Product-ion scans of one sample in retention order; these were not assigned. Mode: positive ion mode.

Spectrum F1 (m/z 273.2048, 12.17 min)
129.0574/7.7%
143.0810/72.0%
161.0868/100.0%
241.1640/17.7%

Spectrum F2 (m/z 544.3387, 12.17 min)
484.3106/6.7%
485.3139/7.6%
526.2307/58.9%
526.8763/100.0%

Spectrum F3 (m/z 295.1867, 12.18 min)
183.0736/100.0%
199.1810/5.5%
223.1377/6.1%
225.2823/5.1%
232.9197/61.5%
233.9947/6.3%
249.3034/6.1%
251.1591/9.8%
264.2789/12.5%
265.1833/20.3%
267.3341/5.4%
277.2610/35.1%
279.2860/6.9%
280.1473/6.5%
281.2720/4.2%

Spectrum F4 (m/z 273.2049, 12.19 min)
129.0981/7.2%
143.0901/74.9%
161.0853/100.0%
241.1408/17.2%

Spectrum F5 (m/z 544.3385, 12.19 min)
484.3394/11.0%
485.3430/11.5%
526.4307/100.0%
527.0596/55.3%

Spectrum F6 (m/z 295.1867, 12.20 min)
183.0771/86.2%
232.9001/100.0%
238.2629/7.4%
251.2516/10.4%
252.2689/7.1%
254.2825/5.3%
263.2749/24.4%
264.3203/14.6%
265.2199/18.1%
266.3201/5.7%
267.2797/10.8%
268.2213/4.3%
277.3385/29.2%
279.2703/5.2%
280.3413/8.7%

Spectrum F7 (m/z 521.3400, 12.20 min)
502.5765/100.0%
503.4352/83.3%
504.2524/4.0%

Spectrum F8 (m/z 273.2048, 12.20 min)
129.0761/7.3%
143.0812/70.7%
161.0856/100.0%
228.1873/4.7%
229.1830/5.4%
241.2283/13.8%

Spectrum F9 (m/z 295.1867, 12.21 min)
183.0535/46.8%
199.1659/4.4%
218.8050/7.4%
225.1819/4.8%
232.8909/100.0%
233.9089/7.0%
238.2837/6.3%
249.2540/4.8%
251.0698/5.5%
252.1295/7.7%
262.3252/8.3%
264.2295/10.8%
265.1514/25.1%
266.2659/4.3%
267.2526/8.9%
277.2382/29.0%
279.2387/4.9%
280.2619/4.2%

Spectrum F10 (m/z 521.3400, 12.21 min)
502.4836/81.6%
503.3595/100.0%

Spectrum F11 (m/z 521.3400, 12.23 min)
502.7060/100.0%
503.5184/37.2%

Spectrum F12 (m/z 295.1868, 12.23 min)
183.0530/45.8%
223.0325/4.8%
232.9091/100.0%
234.0090/5.8%
235.1754/4.0%
249.2231/4.6%
251.1615/8.2%
252.2599/6.9%
253.2618/4.2%
254.2897/5.9%
263.2744/19.0%
264.2041/21.6%
265.1558/20.7%
266.1930/7.1%
267.2441/9.1%
277.2726/38.0%
278.2389/8.6%
279.2641/5.3%
280.2636/6.7%

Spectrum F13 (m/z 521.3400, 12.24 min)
502.3811/60.7%
503.2472/100.0%

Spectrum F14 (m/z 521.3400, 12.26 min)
502.6588/100.0%
503.5232/56.2%

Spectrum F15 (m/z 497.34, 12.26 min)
185.0982/5.3%
478.5556/100.0%
479.3508/32.5%

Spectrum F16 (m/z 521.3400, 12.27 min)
461.4479/7.8%
503.5069/100.0%
504.3378/4.4%

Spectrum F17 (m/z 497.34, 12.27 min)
185.0688/6.8%
478.5298/100.0%
479.3383/32.0%

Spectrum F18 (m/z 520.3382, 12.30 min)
184.1098/25.5%
460.3173/10.0%
502.5853/100.0%

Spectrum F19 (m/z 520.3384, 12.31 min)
184.0974/25.0%
460.3470/14.8%
461.3073/5.0%
502.6075/100.0%

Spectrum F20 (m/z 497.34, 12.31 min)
478.6644/100.0%
479.5375/59.1%

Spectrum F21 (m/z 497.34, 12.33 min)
184.3905/82.2%
478.6714/100.0%
479.6031/57.5%

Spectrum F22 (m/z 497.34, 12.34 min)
478.6861/100.0%

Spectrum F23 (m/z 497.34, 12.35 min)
184.0591/49.7%
185.0583/6.2%
478.3566/100.0%
479.3052/78.3%

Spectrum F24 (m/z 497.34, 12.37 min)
184.0701/48.6%
185.0482/7.0%
478.3652/100.0%
479.3173/84.0%

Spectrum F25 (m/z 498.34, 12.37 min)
184.0782/40.9%
185.0512/14.7%
186.0663/7.0%
478.4346/5.0%
479.4077/100.0%
480.4050/97.1%

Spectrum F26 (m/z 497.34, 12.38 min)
184.0845/46.1%
185.0743/5.4%
478.4051/100.0%
479.3798/79.1%

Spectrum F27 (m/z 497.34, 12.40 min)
184.0806/46.7%
185.0603/4.8%
478.3854/100.0%
479.3285/65.8%

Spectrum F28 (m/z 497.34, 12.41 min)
184.1009/93.5%
185.0650/7.3%
479.4302/100.0%

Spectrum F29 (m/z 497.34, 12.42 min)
184.0727/23.2%
478.5739/100.0%
479.3600/30.1%

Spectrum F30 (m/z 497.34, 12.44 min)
184.0602/48.6%
185.0337/5.5%
478.3686/100.0%
479.3399/75.9%

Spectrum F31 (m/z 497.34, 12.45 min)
184.1098/28.7%
478.5206/100.0%
479.3325/39.3%

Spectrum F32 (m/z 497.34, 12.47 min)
184.1324/100.0%
185.1141/6.9%
479.3936/69.5%

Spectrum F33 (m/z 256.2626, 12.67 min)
88.1115/100.0%
93.0986/4.2%
100.1188/8.9%
107.0902/4.8%
111.1314/5.8%
116.1576/46.2%
121.1534/4.6%
130.1516/20.4%
135.1444/5.4%
144.1595/17.8%
158.1548/18.7%
172.1841/14.5%
186.2058/17.4%
200.1955/14.2%
214.2745/9.2%
226.1818/5.0%

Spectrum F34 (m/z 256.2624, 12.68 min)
100.1249/40.7%
107.1093/25.6%
123.1324/11.5%
125.1406/12.4%
139.1299/12.9%
144.1916/100.0%
172.1607/65.2%
186.1983/97.2%
213.2527/5.5%
214.2453/38.1%
219.2457/12.6%
226.2309/14.8%
238.2723/14.3%
239.2973/5.8%
241.2700/9.5%

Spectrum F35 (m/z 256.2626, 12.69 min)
97.1342/25.9%
114.1462/6.3%
116.1477/100.0%
121.1350/7.6%
130.1599/39.0%
135.1518/11.6%
144.1857/32.2%
158.1541/31.9%
163.1538/6.7%
172.2011/36.8%
200.2172/29.7%
214.2674/20.0%
219.2133/9.0%
226.2318/4.1%

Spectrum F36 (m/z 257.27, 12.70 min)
93.1130/9.3%
107.1187/8.1%
111.1429/12.2%
114.1522/8.3%
116.1422/100.0%
117.1222/15.1%
121.1358/10.2%
125.1308/9.4%
130.1563/42.0%
135.1150/11.0%
144.1815/31.8%
145.0968/4.9%
149.1702/9.0%
158.1873/32.8%
159.1517/6.9%
172.1839/29.9%
173.2161/9.6%
186.1935/34.1%
200.2124/29.9%
201.1678/8.9%
214.2509/20.2%
215.2755/6.2%
219.2757/4.7%
227.1666/4.4%
228.2781/4.1%

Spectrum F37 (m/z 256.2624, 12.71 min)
74.0984/4.7%
83.1114/10.2%
93.1039/4.9%
97.1145/6.9%
102.1198/100.0%
111.1366/5.0%
116.1331/46.2%
130.1431/22.1%
135.1534/5.5%
158.1540/18.7%
172.2149/18.2%
200.1944/13.3%

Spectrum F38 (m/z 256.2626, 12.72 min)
83.1153/9.0%
88.0779/100.0%
93.0700/5.2%
97.0622/7.6%
100.0778/9.2%
102.0785/91.7%
111.0702/5.8%
116.1067/45.0%
121.0829/6.9%
130.1008/22.3%
144.0959/15.2%
149.1472/5.9%
158.1589/17.5%
172.1410/13.1%
186.1615/16.5%
200.1798/13.3%
214.2515/10.6%

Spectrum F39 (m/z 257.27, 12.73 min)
74.1058/4.2%
88.1052/100.0%
89.1163/12.6%
97.1330/9.2%
100.1386/7.4%
102.1423/92.0%
103.1017/13.2%
116.1443/41.0%
117.1136/7.7%
130.1285/17.7%
144.1478/13.5%
158.1606/14.4%
159.1841/5.0%
172.1840/13.8%
173.1473/5.1%
186.1829/14.4%
187.1571/4.9%
200.1879/11.1%
201.1649/5.6%
214.2262/7.1%

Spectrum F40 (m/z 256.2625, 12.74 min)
81.0960/6.6%
85.1165/8.3%
88.1210/100.0%
93.0910/4.6%
95.1269/5.2%
97.1138/8.6%
100.1329/8.9%
102.1263/87.5%
109.1395/4.9%
116.1407/44.0%
121.1320/5.0%
130.1419/22.3%
135.1353/5.5%
144.1693/14.9%
158.1801/15.4%
172.2062/15.6%
186.2002/19.3%
200.1993/10.9%

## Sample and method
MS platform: LTQ Orbitrap Velos (Thermo Scientific)
Preparation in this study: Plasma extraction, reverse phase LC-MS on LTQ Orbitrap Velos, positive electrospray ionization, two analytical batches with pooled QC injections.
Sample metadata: run type: pooled QC
Title: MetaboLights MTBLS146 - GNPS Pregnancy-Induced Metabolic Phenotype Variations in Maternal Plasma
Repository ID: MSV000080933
